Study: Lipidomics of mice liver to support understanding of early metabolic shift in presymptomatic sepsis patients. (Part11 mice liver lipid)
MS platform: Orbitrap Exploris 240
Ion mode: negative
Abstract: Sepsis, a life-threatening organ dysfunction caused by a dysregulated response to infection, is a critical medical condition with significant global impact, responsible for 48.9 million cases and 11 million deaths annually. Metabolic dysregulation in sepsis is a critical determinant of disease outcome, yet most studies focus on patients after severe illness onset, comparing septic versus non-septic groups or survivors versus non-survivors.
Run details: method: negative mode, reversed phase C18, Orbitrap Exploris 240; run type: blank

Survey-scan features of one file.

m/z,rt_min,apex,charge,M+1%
352.854,12.73,5.8e4,-,-
200.859,12.73,5.3e4,-,-
221.025,13.07,6.7e5,-,-
231.932,13.07,6.5e5,-,-
219.845,13.07,5.0e5,-,-
249.978,13.07,4.5e5,-,-
235.926,13.07,3.6e5,-,-
311.169,13.07,3.5e5,-,-
239.949,13.07,2.7e5,-,-
502.137,13.07,2.6e5,-,-
361.889,13.07,2.5e5,-,-
225.897,13.07,2.2e5,-,-
261.892,13.07,2.2e5,-,-
229.920,13.07,2.2e5,-,-
494.106,13.07,2.1e5,1,18
492.109,13.07,1.9e5,1,31
257.819,13.07,1.7e5,-,-
255.822,13.07,1.7e5,-,-
504.135,13.07,1.6e5,-,-
263.889,13.07,1.5e5,-,-
367.906,13.07,1.5e5,-,-
231.917,13.07,1.3e5,-,-
429.877,13.07,1.3e5,-,-
421.226,13.07,1.2e5,1,37
303.939,13.07,1.2e5,-,-
299.919,13.07,1.1e5,-,-
241.946,13.07,1.1e5,-,-
512.167,13.07,1.1e5,-,-
274.960,13.07,1.1e5,-,-
313.968,13.07,1.1e5,-,-
297.869,13.07,1.0e5,-,-
219.892,13.07,9.9e4,-,-
271.921,13.07,9.4e4,-,-
418.071,13.07,9.4e4,-,-
416.074,13.07,9.2e4,-,-
299.866,13.07,9.0e4,-,-
305.936,13.07,8.8e4,-,-
444.106,13.07,8.6e4,-,-
446.102,13.07,7.8e4,-,-
283.856,13.07,7.7e4,-,-
